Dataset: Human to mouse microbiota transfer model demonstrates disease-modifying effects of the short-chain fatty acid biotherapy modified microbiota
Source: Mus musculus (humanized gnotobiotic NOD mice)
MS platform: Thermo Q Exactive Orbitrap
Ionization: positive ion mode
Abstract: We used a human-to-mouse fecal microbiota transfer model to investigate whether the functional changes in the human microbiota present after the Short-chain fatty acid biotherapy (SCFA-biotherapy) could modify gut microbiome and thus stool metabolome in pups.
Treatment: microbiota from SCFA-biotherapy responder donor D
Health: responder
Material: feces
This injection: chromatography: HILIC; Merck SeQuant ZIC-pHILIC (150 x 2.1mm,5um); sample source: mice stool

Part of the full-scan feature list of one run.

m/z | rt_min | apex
608.4686 | 3.19 | 8.1e6
490.4268 | 3.21 | 2.3e7
680.4755 | 3.21 | 7.3e6
593.2772 | 3.27 | 1.0e7
463.3794 | 3.28 | 6.0e6
429.3736 | 3.30 | 1.2e7
413.3786 | 3.34 | 5.4e6
427.3581 | 3.34 | 5.2e6
420.3122 | 3.36 | 5.5e7
495.3093 | 3.36 | 1.3e7
374.3278 | 3.36 | 9.8e6
445.3686 | 3.36 | 6.8e6
734.5762 | 3.36 | 5.4e6
422.3282 | 3.40 | 7.9e6
372.3114 | 3.42 | 1.0e8
355.2848 | 3.42 | 3.3e7
396.3116 | 3.42 | 7.3e6
337.2740 | 3.42 | 7.1e6
362.2698 | 3.42 | 5.7e6
370.2957 | 3.44 | 1.7e7
403.2847 | 3.44 | 6.8e6
327.2325 | 3.45 | 1.0e7
299.2590 | 3.45 | 1.0e7
394.2958 | 3.45 | 7.3e6
535.2716 | 3.47 | 1.1e7
314.2694 | 3.47 | 6.6e6
394.1688 | 3.47 | 6.0e6
217.1592 | 3.50 | 4.6e7
219.1748 | 3.50 | 5.7e6
295.2273 | 3.51 | 2.2e7
316.2851 | 3.53 | 8.6e6
398.2004 | 3.59 | 8.7e6
293.2117 | 3.59 | 7.9e6
488.2760 | 3.60 | 1.2e7
378.1739 | 3.60 | 7.6e6
351.2533 | 3.60 | 5.8e6
235.1698 | 3.62 | 2.8e7
277.2167 | 3.62 | 1.5e7
432.2390 | 3.62 | 1.0e7
279.1595 | 3.62 | 5.7e6
304.2489 | 3.62 | 5.1e6
279.2324 | 3.63 | 3.0e7
324.2902 | 3.63 | 1.8e7
215.1435 | 3.63 | 1.7e7
353.2691 | 3.63 | 1.6e7
263.2375 | 3.63 | 1.1e7
330.2647 | 3.63 | 8.3e6
413.2110 | 3.63 | 6.6e6
326.3063 | 3.63 | 5.9e6
297.2430 | 3.66 | 4.3e7
315.2535 | 3.68 | 5.2e7
332.2802 | 3.68 | 1.2e7
364.1583 | 3.68 | 6.1e6
233.1541 | 3.69 | 1.3e7
490.2910 | 3.71 | 1.6e7
396.1847 | 3.71 | 1.4e7
396.1482 | 3.81 | 5.7e6
568.3412 | 3.86 | 7.9e6
358.2709 | 3.86 | 6.8e6
378.2388 | 3.89 | 6.5e6
524.3718 | 3.93 | 8.8e6
224.1862 | 3.95 | 3.1e7
207.1597 | 3.96 | 5.9e7
489.3112 | 3.98 | 6.3e6
397.1795 | 4.01 | 1.1e7
363.1954 | 4.04 | 1.0e7
344.2559 | 4.05 | 1.0e7
496.3410 | 4.07 | 3.5e7
454.2938 | 4.08 | 2.7e7
520.3399 | 4.08 | 1.7e7
229.1441 | 4.08 | 5.3e6
522.3562 | 4.10 | 1.3e7
482.3613 | 4.19 | 5.3e6
455.2973 | 4.20 | 6.0e6
440.2780 | 4.25 | 4.1e7
651.3609 | 4.34 | 1.4e7
426.2633 | 4.34 | 9.3e6
330.2393 | 4.34 | 6.8e6
596.3527 | 4.35 | 7.0e6
593.3341 | 4.44 | 3.8e7
595.3494 | 4.44 | 1.9e7
441.3732 | 4.44 | 9.4e6
376.2247 | 4.44 | 5.1e6
456.3320 | 4.46 | 5.8e6
533.3272 | 4.53 | 3.8e7
457.3687 | 4.53 | 6.4e6
288.2903 | 4.55 | 7.8e6
516.3006 | 4.55 | 5.1e6
591.3190 | 4.58 | 1.7e7
231.1709 | 4.61 | 4.5e7
400.1398 | 4.62 | 6.1e6
374.2456 | 4.62 | 5.9e6
452.3129 | 4.67 | 6.4e6
468.3082 | 4.69 | 5.5e6
279.1713 | 4.81 | 1.8e7
441.3736 | 4.81 | 6.8e6
342.2398 | 4.82 | 5.7e6
245.1866 | 4.84 | 6.4e7
316.2241 | 4.84 | 9.4e6
426.3225 | 4.84 | 8.1e6
265.1553 | 4.85 | 2.1e7
263.1426 | 4.85 | 1.7e7
362.2543 | 4.85 | 1.5e7
639.3247 | 4.85 | 1.5e7
332.2188 | 4.85 | 1.3e7
373.2450 | 4.85 | 9.3e6
291.1960 | 4.85 | 5.6e6
405.2179 | 4.85 | 5.4e6
328.2236 | 4.87 | 8.7e6
309.2067 | 4.87 | 7.4e6
332.1830 | 4.87 | 5.5e6
556.2996 | 4.87 | 5.2e6
204.1237 | 4.87 | 5.1e6
302.2082 | 4.88 | 1.4e7
425.2401 | 4.88 | 5.1e6
231.1709 | 4.93 | 7.6e7
359.2294 | 4.93 | 1.3e7
613.2827 | 4.93 | 1.2e7
373.2330 | 4.94 | 9.7e6
318.2030 | 4.94 | 7.8e6
358.1980 | 4.96 | 5.2e6
249.1272 | 5.00 | 8.8e6
306.1488 | 5.00 | 6.3e6
345.2131 | 5.02 | 5.1e6
400.1393 | 5.03 | 5.4e6
288.1927 | 5.06 | 6.4e6
217.1552 | 5.08 | 3.1e7
349.1517 | 5.08 | 6.2e6
269.1752 | 5.11 | 9.5e6
295.1657 | 5.12 | 1.4e7
439.3578 | 5.29 | 5.6e6
310.2745 | 5.29 | 5.1e6
441.3734 | 5.34 | 1.9e7
457.3684 | 5.34 | 1.7e7
455.3527 | 5.34 | 5.1e6
473.3632 | 5.35 | 5.5e6
458.3719 | 5.41 | 7.0e6
442.3770 | 5.41 | 7.0e6
302.2081 | 5.84 | 6.5e6
211.1335 | 5.85 | 8.9e6
297.1441 | 5.87 | 6.0e6
249.1271 | 5.88 | 6.7e6
237.1240 | 5.88 | 6.5e6
359.2294 | 5.88 | 5.3e6
229.1551 | 5.96 | 1.2e7
203.1396 | 5.97 | 3.7e7
233.1501 | 6.02 | 1.4e7
212.0956 | 6.03 | 1.1e7
271.0606 | 6.17 | 1.1e8
114.0915 | 6.21 | 8.3e6
235.1083 | 6.21 | 6.5e6
127.0391 | 6.23 | 6.2e6
219.0870 | 6.23 | 5.3e6
288.1082 | 6.24 | 2.0e7
272.0851 | 6.26 | 1.3e7
271.0816 | 6.32 | 9.5e7
100.0758 | 6.34 | 2.6e8
255.0656 | 6.34 | 2.2e8
123.0555 | 6.34 | 6.8e7
199.1447 | 6.34 | 7.9e6
160.0972 | 6.35 | 1.4e7
293.0636 | 6.44 | 1.4e7
273.0980 | 6.49 | 6.4e6
340.2600 | 7.53 | 2.7e7
245.1865 | 7.54 | 8.5e6
533.3270 | 7.56 | 1.8e7
265.1552 | 7.56 | 5.3e6
231.1709 | 7.57 | 2.5e7
593.3345 | 7.59 | 9.8e6
453.3445 | 7.60 | 1.2e8
679.5122 | 7.60 | 6.6e7
227.1760 | 7.60 | 3.8e7
470.3712 | 7.60 | 2.4e7
288.1084 | 7.60 | 1.8e7
272.0851 | 7.60 | 9.6e6
696.5391 | 7.60 | 8.5e6
387.2492 | 7.60 | 6.1e6
630.2992 | 7.60 | 5.7e6
591.3179 | 7.60 | 5.6e6
400.1395 | 7.60 | 5.4e6
475.3268 | 7.62 | 6.2e6
235.1083 | 7.63 | 5.3e6
613.2831 | 7.65 | 2.9e7
496.3410 | 7.65 | 1.6e7
473.2141 | 7.65 | 5.4e6
271.0819 | 7.66 | 7.8e7
440.2783 | 7.66 | 3.0e7
454.2946 | 7.66 | 1.6e7
374.2451 | 7.66 | 9.9e6
426.2630 | 7.66 | 8.3e6
310.1479 | 7.66 | 6.7e6
288.2903 | 7.66 | 5.6e6
127.0391 | 7.66 | 5.4e6
123.0556 | 7.68 | 2.0e8
160.0974 | 7.68 | 5.3e7
344.2801 | 7.68 | 3.7e7
246.1706 | 7.68 | 3.1e7
217.1553 | 7.68 | 1.6e7
295.1657 | 7.68 | 1.5e7
309.0876 | 7.68 | 1.2e7
302.2085 | 7.68 | 1.2e7
154.0980 | 7.68 | 1.1e7
359.2297 | 7.68 | 1.0e7
303.1324 | 7.68 | 9.5e6
127.0505 | 7.68 | 7.5e6
288.1926 | 7.68 | 7.2e6
639.3247 | 7.68 | 6.3e6
263.1411 | 7.68 | 5.5e6
267.1345 | 7.68 | 5.5e6
373.2457 | 7.68 | 5.4e6
142.0867 | 7.68 | 5.2e6
237.1241 | 7.69 | 1.5e7
300.1925 | 7.69 | 7.5e6
349.1521 | 7.69 | 5.7e6
274.1769 | 7.69 | 5.5e6
345.2134 | 7.69 | 5.3e6
203.1398 | 7.71 | 1.3e8
273.0977 | 7.71 | 3.0e7
304.1875 | 7.71 | 5.8e6
334.1645 | 7.72 | 1.0e7
211.1337 | 7.72 | 8.9e6
281.1501 | 7.74 | 9.7e6
176.0382 | 7.74 | 5.7e6
233.1502 | 7.75 | 3.3e7
238.1190 | 7.75 | 5.7e6
255.1459 | 7.77 | 1.0e7
174.1495 | 7.77 | 8.6e6
162.0766 | 7.77 | 7.8e6
224.1035 | 7.77 | 7.7e6
222.0880 | 7.77 | 6.7e6
98.0602 | 7.77 | 5.5e6
116.0709 | 7.78 | 3.8e7
190.1080 | 7.78 | 1.0e7
199.1084 | 7.78 | 6.1e6
229.1552 | 7.80 | 3.2e7
244.1186 | 7.80 | 9.5e6
146.0274 | 7.81 | 4.2e7
251.1056 | 7.81 | 6.4e6
140.0822 | 7.83 | 6.7e6
258.1090 | 7.86 | 6.4e7
252.1096 | 7.88 | 5.6e7
151.0618 | 7.88 | 1.8e7
198.0879 | 7.88 | 6.7e6
450.1613 | 7.92 | 5.9e7
455.1167 | 7.94 | 1.0e7
241.0714 | 7.94 | 5.4e6
269.1615 | 7.95 | 1.5e7
124.0396 | 7.97 | 1.7e8
253.1193 | 7.98 | 1.5e7
230.1029 | 7.98 | 9.0e6
286.1765 | 7.98 | 7.3e6
224.0593 | 8.00 | 7.3e6
331.1983 | 8.03 | 6.4e6
243.1344 | 8.04 | 1.9e7
192.0660 | 8.06 | 2.8e8
214.0480 | 8.06 | 1.8e7
290.1716 | 8.06 | 8.4e6
146.0604 | 8.07 | 9.4e7
174.0555 | 8.07 | 2.3e7
212.1038 | 8.09 | 1.7e7
186.1243 | 8.09 | 1.2e7
170.0817 | 8.09 | 1.0e7
190.1274 | 8.09 | 6.6e6
615.4043 | 8.10 | 1.6e7
221.0959 | 8.15 | 1.2e7
189.1240 | 8.18 | 7.0e7
219.1345 | 8.18 | 5.3e7
185.0927 | 8.18 | 8.5e6
186.0767 | 8.18 | 7.9e6
228.0983 | 8.18 | 7.2e6
616.4073 | 8.18 | 6.1e6
204.0872 | 8.19 | 5.9e6
280.1291 | 8.19 | 5.1e6
227.1031 | 8.21 | 2.1e7
377.1462 | 8.21 | 7.8e6
113.0711 | 8.24 | 6.9e6
294.1453 | 8.24 | 5.3e6
220.1373 | 8.25 | 5.6e6
133.0975 | 8.27 | 2.8e7
176.0923 | 8.27 | 1.3e7
254.1028 | 8.27 | 6.4e6
178.0902 | 8.28 | 1.3e8
218.1029 | 8.37 | 1.1e7
260.1610 | 8.39 | 3.2e7
283.1410 | 8.47 | 8.5e6
317.1828 | 8.47 | 6.0e6
336.1559 | 8.48 | 5.9e6
192.0886 | 8.53 | 1.6e7
234.0989 | 8.54 | 6.0e6
250.0941 | 8.56 | 5.3e6
116.0709 | 8.60 | 7.6e7
134.0815 | 8.63 | 6.7e6
375.1922 | 8.65 | 8.5e6
242.1017 | 8.65 | 5.9e6
190.0505 | 8.66 | 1.3e7
230.1030 | 8.66 | 1.1e7
220.1186 | 8.71 | 4.5e7
268.1046 | 8.71 | 4.1e7
373.2814 | 8.71 | 7.1e6
204.1237 | 8.71 | 6.3e6
272.1250 | 8.71 | 6.0e6
160.1337 | 8.72 | 3.6e7
175.0831 | 8.72 | 1.3e7
134.0273 | 8.74 | 2.6e7
286.1405 | 8.75 | 2.7e7
229.1188 | 8.75 | 2.0e7
223.1083 | 8.75 | 8.5e6
200.0925 | 8.79 | 1.0e7
172.0973 | 8.79 | 5.9e6
222.1164 | 8.86 | 4.1e7
215.1396 | 8.89 | 1.7e7
285.1567 | 8.89 | 6.7e6
130.1594 | 8.91 | 5.6e6
306.1455 | 8.92 | 5.7e6
257.1135 | 8.94 | 7.5e6
269.1251 | 9.07 | 1.3e7
230.0486 | 9.09 | 5.6e6
242.1142 | 9.11 | 6.9e6
264.0984 | 9.17 | 1.2e7
180.1024 | 9.20 | 2.8e7
209.1038 | 9.20 | 7.3e6
171.0770 | 9.21 | 5.5e6
231.0846 | 9.23 | 9.7e6
218.1392 | 9.23 | 5.1e6
238.1190 | 9.27 | 7.8e6
136.0621 | 9.29 | 3.3e7
215.1031 | 9.30 | 5.7e7
450.1613 | 9.30 | 2.2e7
373.2336 | 9.30 | 7.0e6
237.0848 | 9.30 | 6.4e6
275.0756 | 9.32 | 7.4e6
137.0461 | 9.33 | 1.2e8
616.1877 | 9.33 | 8.4e6
253.0936 | 9.35 | 1.1e7
208.0645 | 9.35 | 6.8e6
455.1168 | 9.36 | 5.2e6
240.0983 | 9.39 | 1.1e7
273.1450 | 9.41 | 9.2e6
255.1457 | 9.41 | 8.0e6
175.1082 | 9.41 | 5.2e6
241.1552 | 9.42 | 4.8e7
262.1655 | 9.42 | 5.9e6
176.0923 | 9.46 | 5.4e6
146.0815 | 9.47 | 1.3e7
398.1419 | 9.50 | 2.2e7
258.1089 | 9.52 | 2.4e7
229.1550 | 9.55 | 5.2e8
166.0729 | 9.55 | 2.5e7
114.0664 | 9.58 | 1.9e7
281.1499 | 9.59 | 5.4e6
206.1029 | 9.61 | 3.4e7
205.1189 | 9.61 | 1.6e7
328.1611 | 9.61 | 6.5e6
141.0662 | 9.64 | 1.2e8
246.1452 | 9.64 | 1.9e7
158.1180 | 9.67 | 9.7e6
144.0659 | 9.68 | 6.0e6
200.1036 | 9.70 | 5.2e6
256.0820 | 9.71 | 5.6e6
387.2719 | 9.74 | 5.7e6
271.1406 | 9.79 | 6.7e7
174.0766 | 9.79 | 9.7e6
190.1079 | 9.80 | 1.4e7
174.1130 | 9.80 | 6.7e6
253.1186 | 9.87 | 1.1e7
120.0810 | 9.90 | 1.8e8
166.0867 | 9.91 | 6.4e8
176.1140 | 9.93 | 1.7e7
186.0879 | 9.94 | 1.2e7
103.0543 | 9.94 | 5.5e6
158.0927 | 9.96 | 5.8e6
166.1096 | 9.96 | 5.3e6
369.1660 | 9.97 | 2.6e7
233.1501 | 9.97 | 1.9e7
270.1093 | 9.97 | 6.1e6
255.1344 | 10.00 | 2.3e7
237.1240 | 10.02 | 8.8e6
450.1614 | 10.02 | 8.5e6
112.0507 | 10.03 | 2.2e7
267.1345 | 10.06 | 2.3e7
200.0925 | 10.08 | 9.5e6
359.2657 | 10.08 | 8.1e6
226.0389 | 10.09 | 5.9e6
112.0507 | 10.12 | 9.1e7
259.1292 | 10.12 | 1.3e7
296.1352 | 10.15 | 5.4e6
137.0461 | 10.18 | 8.6e7
307.1326 | 10.21 | 6.1e6
112.0507 | 10.23 | 1.6e8
228.0983 | 10.23 | 6.9e7
245.1500 | 10.23 | 1.6e7
250.0805 | 10.23 | 5.7e6
364.1368 | 10.23 | 5.1e6
455.1892 | 10.24 | 2.6e7
258.1453 | 10.26 | 5.6e6
284.1360 | 10.29 | 1.1e7
431.1785 | 10.29 | 5.2e6
198.0879 | 10.30 | 2.4e7
230.1138 | 10.30 | 1.4e7
174.0224 | 10.33 | 4.1e7
